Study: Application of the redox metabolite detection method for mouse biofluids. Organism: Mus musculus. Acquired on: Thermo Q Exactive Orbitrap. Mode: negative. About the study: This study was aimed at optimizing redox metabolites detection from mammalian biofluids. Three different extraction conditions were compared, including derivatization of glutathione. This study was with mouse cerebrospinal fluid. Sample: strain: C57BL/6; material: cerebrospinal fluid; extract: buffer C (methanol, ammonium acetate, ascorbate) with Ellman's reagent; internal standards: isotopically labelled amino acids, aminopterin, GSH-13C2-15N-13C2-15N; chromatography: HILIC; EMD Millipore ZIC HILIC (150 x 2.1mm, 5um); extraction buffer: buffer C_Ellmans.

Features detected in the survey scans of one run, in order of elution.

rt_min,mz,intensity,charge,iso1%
9.35,595.017,7.7e4,-,-
9.35,390.039,7.4e4,-,-
9.38,769.074,1.0e5,-,-
9.38,387.069,7.0e4,-,-
9.38,374.032,7.0e4,-,-
9.38,389.005,6.5e4,-,-
9.38,265.084,6.0e4,-,-
9.38,339.003,5.5e4,-,-
9.40,115.077,4.3e5,-,-
9.40,278.999,3.7e5,-,-
9.40,175.002,2.0e5,-,-
9.40,157.015,1.5e5,-,-
9.40,196.985,1.4e5,-,-
9.40,115.040,1.1e5,-,-
9.42,305.053,7.8e4,-,-
9.42,345.045,6.3e4,-,-
9.43,426.940,8.8e5,1,20
9.43,571.001,8.6e5,1,22
9.43,337.999,4.8e5,-,-
9.43,169.992,4.7e5,-,-
9.43,119.035,3.7e5,-,-
9.43,71.014,3.6e5,-,-
9.43,364.993,3.1e5,1,22
9.43,260.994,2.8e5,-,-
9.43,165.020,2.5e5,-,-
9.43,332.064,2.2e5,-,-
9.43,229.988,1.9e5,-,-
9.43,155.993,1.9e5,-,-
9.43,276.989,1.8e5,-,-
9.43,349.043,1.6e5,-,-
9.43,321.987,1.3e5,-,-
9.43,116.983,1.1e5,-,-
9.43,297.883,1.1e5,-,-
9.43,123.902,1.1e5,-,-
9.43,416.949,1.0e5,-,-
9.43,350.977,9.3e4,-,-
9.43,129.056,9.3e4,-,-
9.43,407.046,8.9e4,-,-
9.43,362.995,8.7e4,-,-
9.43,157.087,8.6e4,-,-
9.43,357.029,8.0e4,-,-
9.43,200.026,7.8e4,-,-
9.43,381.971,6.9e4,-,-
9.43,409.045,6.6e4,-,-
9.43,275.014,6.5e4,-,-
9.43,102.020,6.4e4,-,-
9.43,592.983,6.3e4,-,-
9.43,220.148,6.3e4,-,-
9.43,539.027,6.2e4,-,-
9.43,409.010,5.4e4,-,-
9.45,157.124,6.8e5,-,-
9.45,341.110,2.1e5,1,24
9.45,185.112,1.2e5,-,-
9.45,587.051,1.2e5,1,18
9.45,295.886,1.1e5,-,-
9.45,168.013,7.4e4,-,-
9.45,459.908,6.4e4,-,-
9.45,194.991,6.1e4,-,-
9.48,327.034,1.9e5,-,-
9.48,256.237,1.6e5,-,-
9.48,395.022,1.5e5,1,26
9.48,293.176,9.9e4,-,-
9.48,232.946,6.8e4,-,-
9.50,199.171,3.1e5,-,-
9.50,389.035,2.2e5,-,-
9.50,87.046,1.4e5,-,-
9.50,157.014,8.7e4,-,-
9.50,239.060,8.3e4,-,-
9.50,96.970,8.1e4,-,-
9.50,186.953,8.1e4,-,-
9.50,92.022,6.0e4,-,-
9.53,257.982,1.2e6,1,11
9.53,426.938,1.1e6,1,17
9.53,570.999,9.9e5,1,23
9.53,135.030,7.2e5,-,-
9.53,360.047,4.7e5,1,19
9.53,220.179,3.2e5,-,-
9.53,260.993,2.7e5,-,-
9.53,393.049,2.6e5,-,-
9.53,364.992,2.5e5,1,28
9.53,332.063,2.0e5,-,-
9.53,175.038,2.0e5,-,-
9.53,376.042,1.9e5,1,17
9.53,406.010,1.7e5,-,-
9.53,213.982,1.6e5,-,-
9.53,276.987,1.5e5,-,-
9.53,391.034,1.4e5,-,-
9.53,175.010,1.2e5,-,-
9.53,229.987,1.2e5,-,-
9.53,350.976,1.0e5,-,-
9.53,175.042,1.0e5,-,-
9.53,321.986,1.0e5,-,-
9.53,174.964,9.1e4,-,-
9.53,275.014,8.9e4,-,-
9.53,374.055,8.6e4,-,-
9.53,228.997,8.4e4,-,-
9.53,365.976,7.9e4,-,-
9.53,416.948,7.6e4,-,-
9.53,144.111,7.3e4,-,-
9.53,410.961,6.8e4,-,-
9.53,237.125,6.7e4,-,-
9.55,458.903,2.4e5,-,-
9.55,288.918,8.6e4,-,-
9.55,200.986,7.1e4,-,-
9.60,91.022,9.0e5,-,-
9.60,127.004,3.0e5,-,-
9.60,460.901,1.3e5,-,-
9.60,171.103,1.0e5,-,-
9.60,158.127,8.6e4,-,-
9.60,74.991,8.6e4,-,-
9.60,166.055,7.2e4,-,-
9.63,257.982,7.4e5,1,16
9.63,394.993,8.7e4,-,-
9.63,229.987,7.6e4,-,-
9.63,182.965,7.3e4,-,-
9.63,133.087,6.4e4,-,-
9.63,276.987,6.0e4,-,-
9.65,104.035,1.3e5,-,-
9.65,225.099,8.0e4,-,-
9.65,174.041,7.8e4,-,-
9.68,122.025,6.5e4,-,-
9.68,146.046,5.8e4,-,-
9.70,152.060,2.5e5,-,-
9.73,127.004,2.7e5,-,-
9.73,197.979,5.4e4,-,-
9.75,570.998,1.1e6,1,21
9.75,426.938,1.0e6,1,15
9.75,257.982,9.4e5,1,13
9.75,375.038,6.2e5,1,15
9.75,358.047,3.0e5,-,-
9.75,260.993,2.5e5,1,12
9.75,374.042,1.9e5,-,-
9.75,364.992,1.8e5,-,-
9.75,332.063,1.6e5,-,-
9.75,393.049,1.4e5,-,-
9.75,276.987,1.3e5,-,-
9.75,350.976,9.0e4,-,-
9.75,539.024,8.7e4,-,-
9.75,362.994,8.3e4,-,-
9.75,410.960,8.2e4,-,-
9.75,416.948,8.2e4,-,-
9.75,391.034,8.1e4,-,-
9.75,365.994,8.1e4,-,-
9.75,321.985,6.9e4,-,-
9.75,275.013,5.6e4,-,-
9.75,175.018,2.9e5,-,-
9.75,175.038,5.7e4,-,-
9.78,163.062,6.5e4,-,-
9.78,197.977,6.0e4,-,-
9.78,185.155,5.6e4,-,-
9.80,111.009,8.3e5,-,-
9.80,171.140,2.9e5,-,-
9.80,90.972,2.1e5,-,-
9.80,143.072,7.9e4,-,-
9.80,156.943,6.5e4,-,-
9.83,89.025,5.8e5,-,-
9.83,154.015,1.1e5,-,-
9.83,205.160,8.5e4,-,-
9.83,192.973,8.0e4,-,-
9.83,226.018,7.6e4,-,-
9.85,110.025,2.6e5,-,-
9.85,790.943,2.6e5,-,-
9.85,364.992,2.5e5,1,13
9.85,138.986,1.5e5,-,-
9.85,110.991,1.4e5,-,-
9.85,278.999,1.3e5,-,-
9.85,229.987,1.0e5,-,-
9.85,223.029,1.0e5,-,-
9.85,132.030,9.2e4,-,-
9.85,332.063,8.8e4,-,-
9.85,350.976,8.2e4,-,-
9.85,100.041,8.2e4,-,-
9.85,305.052,6.8e4,-,-
9.85,178.992,6.5e4,-,-
9.85,198.986,5.9e4,-,-
9.85,135.045,5.6e4,-,-
9.87,257.982,8.2e5,1,15
9.87,426.939,8.0e5,1,18
9.87,570.999,7.8e5,1,21
9.87,359.044,6.5e5,-,-
9.87,375.039,6.4e5,1,16
9.87,351.058,3.5e5,1,13
9.87,260.993,2.0e5,-,-
9.87,393.050,2.0e5,-,-
9.87,373.040,1.9e5,-,-
9.87,374.043,1.9e5,-,-
9.87,358.048,1.5e5,-,-
9.87,276.988,1.1e5,-,-
9.87,362.994,8.6e4,-,-
9.87,321.986,7.3e4,-,-
9.87,253.003,6.7e4,-,-
9.87,275.014,6.1e4,-,-
9.87,416.948,5.7e4,-,-
9.88,101.025,8.4e5,-,-
9.88,135.971,7.3e5,-,-
9.88,218.031,3.5e5,-,-
9.88,137.041,2.3e5,-,-
9.88,100.986,1.9e5,-,-
9.88,123.999,1.5e5,-,-
9.88,96.978,1.1e5,-,-
9.88,136.041,9.9e4,-,-
9.88,131.083,7.7e4,-,-
9.88,443.980,7.0e4,1,29
9.88,380.048,5.7e4,-,-
9.90,111.009,1.1e6,-,-
9.90,172.958,1.3e5,-,-
9.90,108.004,8.5e4,-,-
9.93,335.017,1.8e5,1,14
9.93,229.977,9.0e4,-,-
9.93,249.150,6.1e4,-,-
9.95,381.982,4.4e5,1,18
9.95,85.030,7.7e5,-,-
9.95,89.025,6.8e5,-,-
9.95,257.982,5.4e5,1,18
9.95,117.019,4.5e5,-,-
9.95,790.943,3.3e5,-,-
9.95,379.966,3.0e5,-,-
9.95,155.001,2.2e5,-,-
9.95,364.992,2.2e5,-,-
9.95,106.996,1.9e5,-,-
9.95,227.961,1.8e5,-,-
9.95,286.920,1.7e5,1,12
9.95,251.018,1.5e5,-,-
9.95,307.990,1.5e5,-,-
9.95,171.007,1.3e5,-,-
9.95,260.993,1.1e5,-,-
9.95,304.990,1.0e5,-,-
9.95,366.990,9.9e4,-,-
9.95,390.983,9.9e4,-,-
9.95,586.994,9.6e4,-,-
9.95,289.983,7.7e4,-,-
9.95,337.042,7.7e4,-,-
9.95,365.010,7.0e4,-,-
9.95,243.481,7.0e4,2,33
9.95,229.987,7.0e4,-,-
9.95,276.988,6.6e4,-,-
9.95,288.976,6.1e4,-,-
9.95,321.986,5.4e4,-,-
9.97,382.966,1.1e5,-,-
9.97,308.982,8.1e4,-,-
9.98,99.009,1.1e6,-,-
9.98,145.015,9.1e5,1,6
9.98,135.030,7.7e5,-,-
9.98,152.981,3.4e5,-,-
9.98,335.976,3.1e5,1,13
9.98,76.970,2.8e5,-,-
9.98,127.999,2.4e5,-,-
9.98,311.982,1.6e5,1,10
9.98,294.994,1.5e5,-,-
9.98,149.034,1.1e5,-,-
9.98,84.009,9.6e4,-,-
9.98,142.999,9.5e4,-,-
9.98,164.057,9.1e4,-,-
9.98,217.016,7.4e4,-,-
9.98,151.994,6.5e4,-,-
9.98,211.035,6.2e4,-,-
9.98,208.047,5.6e4,-,-
9.98,372.972,5.6e4,-,-
9.98,154.981,5.4e4,-,-
10.00,361.040,1.8e5,1,14
10.00,424.044,5.6e4,-,-
10.00,245.972,7.2e5,1,8
10.00,408.048,5.3e5,-,-
10.00,504.010,5.0e5,1,24
10.00,71.014,3.6e5,-,-
10.00,405.030,3.5e5,1,16
10.00,343.029,3.0e5,1,12
10.00,281.028,2.2e5,1,12
10.00,239.116,1.1e5,-,-
10.00,266.981,1.0e5,2,22
10.00,299.039,8.0e4,-,-
10.00,306.969,7.8e4,-,-
10.00,301.018,7.1e4,-,-
10.00,619.041,6.5e4,-,-
10.00,343.017,5.8e4,-,-
10.00,231.000,5.8e4,-,-
10.06,426.979,3.1e5,-,-
10.08,147.027,1.1e6,-,-
10.08,306.994,9.2e5,-,-
10.08,257.988,5.8e5,-,-
10.08,375.049,5.3e5,1,9
10.08,504.024,5.1e5,1,17
10.08,580.972,2.5e5,-,-
10.08,393.060,2.3e5,-,-
10.08,368.066,2.2e5,-,-
10.08,129.012,1.9e5,-,-
10.08,311.992,1.8e5,-,-
10.08,369.024,1.6e5,-,-
10.08,374.053,1.3e5,-,-
10.08,259.992,1.2e5,-,-
10.08,311.178,1.2e5,-,-
10.08,458.917,1.2e5,-,-
10.08,587.010,1.1e5,-,-
10.08,365.002,1.1e5,-,-
10.08,289.991,1.0e5,-,-
10.08,265.156,9.2e4,-,-
10.08,226.024,9.2e4,-,-
10.08,386.079,9.0e4,-,-
10.08,382.977,8.7e4,-,-
10.08,637.070,8.6e4,-,-
10.08,260.999,8.3e4,-,-
10.08,223.034,8.2e4,-,-
10.08,339.210,8.1e4,-,-
10.08,335.027,8.1e4,-,-
10.08,74.993,7.4e4,-,-
10.08,288.926,6.0e4,-,-
10.11,368.009,8.6e5,-,-
10.11,410.047,5.9e5,-,-
10.11,255.233,5.1e5,-,-
10.11,385.063,4.2e5,-,-
10.11,405.029,3.8e5,-,-
10.11,257.982,3.3e5,-,-
10.11,75.010,2.8e5,-,-
10.11,281.028,2.1e5,-,-
10.11,361.039,1.9e5,-,-
10.11,93.035,1.6e5,-,-
10.11,88.013,1.6e5,-,-
10.11,299.038,9.9e4,-,-
10.11,304.989,8.0e4,-,-
10.11,366.991,6.7e4,-,-
10.15,220.188,2.9e5,-,-
10.15,307.000,2.9e5,-,-
10.15,227.212,2.1e5,-,-
10.15,129.037,2.1e5,-,-
10.15,227.971,1.0e5,-,-
10.15,147.014,9.6e4,-,-
10.15,390.998,8.3e4,-,-
10.15,409.100,7.7e4,-,-
10.15,409.006,6.5e4,-,-
10.15,504.003,6.4e4,-,-
10.15,391.086,5.6e4,-,-
10.15,390.065,5.5e4,-,-
10.17,409.083,1.5e5,-,-
10.17,391.070,1.0e5,-,-
10.17,401.096,8.2e4,-,-
10.18,245.978,1.2e6,1,9
10.18,135.034,9.6e5,-,-
10.18,135.975,5.6e5,-,-
10.18,426.068,4.3e5,-,-
10.18,425.014,4.0e5,1,15
10.18,199.989,3.8e5,-,-
10.18,391.030,3.4e5,1,11
10.18,99.009,3.3e5,-,-
10.18,115.007,3.0e5,-,-
10.18,401.055,2.5e5,-,-
10.18,85.030,2.4e5,-,-
10.18,443.026,2.3e5,-,-
10.18,286.927,1.8e5,-,-
10.18,112.016,1.5e5,-,-
10.18,521.005,1.4e5,-,-
10.18,185.118,1.3e5,-,-
10.18,365.001,1.2e5,-,-
10.18,408.044,1.2e5,-,-
10.18,419.064,1.2e5,-,-
10.18,311.990,1.2e5,-,-
10.18,367.050,1.1e5,-,-
10.18,637.067,1.0e5,-,-
10.18,383.076,9.9e4,-,-
10.18,103.007,9.7e4,-,-
10.18,264.167,8.9e4,-,-
10.18,487.034,8.9e4,-,-
10.18,155.997,8.9e4,-,-
10.18,274.112,7.9e4,-,-
10.18,337.050,7.9e4,-,-
10.18,154.985,7.5e4,-,-
10.18,396.958,6.2e4,-,-
10.18,366.987,6.0e4,-,-
10.18,505.045,5.5e4,-,-
10.20,306.993,6.1e5,-,-
10.20,394.996,3.2e5,-,-
10.20,259.991,8.3e4,-,-
10.20,325.193,8.2e4,-,-
10.20,293.184,7.3e4,-,-
10.20,233.013,5.4e4,-,-
10.22,145.018,1.1e6,-,-
10.22,191.014,8.8e5,-,-
10.22,368.019,8.0e5,1,13
10.22,89.027,6.4e5,-,-
10.22,423.051,6.2e5,1,18
10.22,163.029,4.5e5,-,-
10.22,152.985,3.8e5,-,-
10.22,343.038,3.8e5,1,12
10.22,128.039,3.4e5,-,-
10.22,441.062,3.4e5,-,-
10.22,281.036,2.8e5,-,-
10.22,502.994,2.5e5,1,21
10.22,199.176,2.4e5,-,-
10.22,111.016,2.3e5,-,-
10.22,394.943,2.2e5,-,-
10.22,381.991,2.2e5,-,-
10.22,408.070,2.0e5,-,-
10.22,361.049,2.0e5,1,24
10.22,395.003,2.0e5,-,-
10.22,99.014,1.8e5,-,-
10.22,359.003,1.4e5,-,-
10.22,458.914,1.3e5,-,-
10.22,122.995,1.1e5,-,-
10.22,182.015,9.8e4,-,-
10.22,199.996,9.0e4,-,-
10.22,157.092,8.6e4,-,-
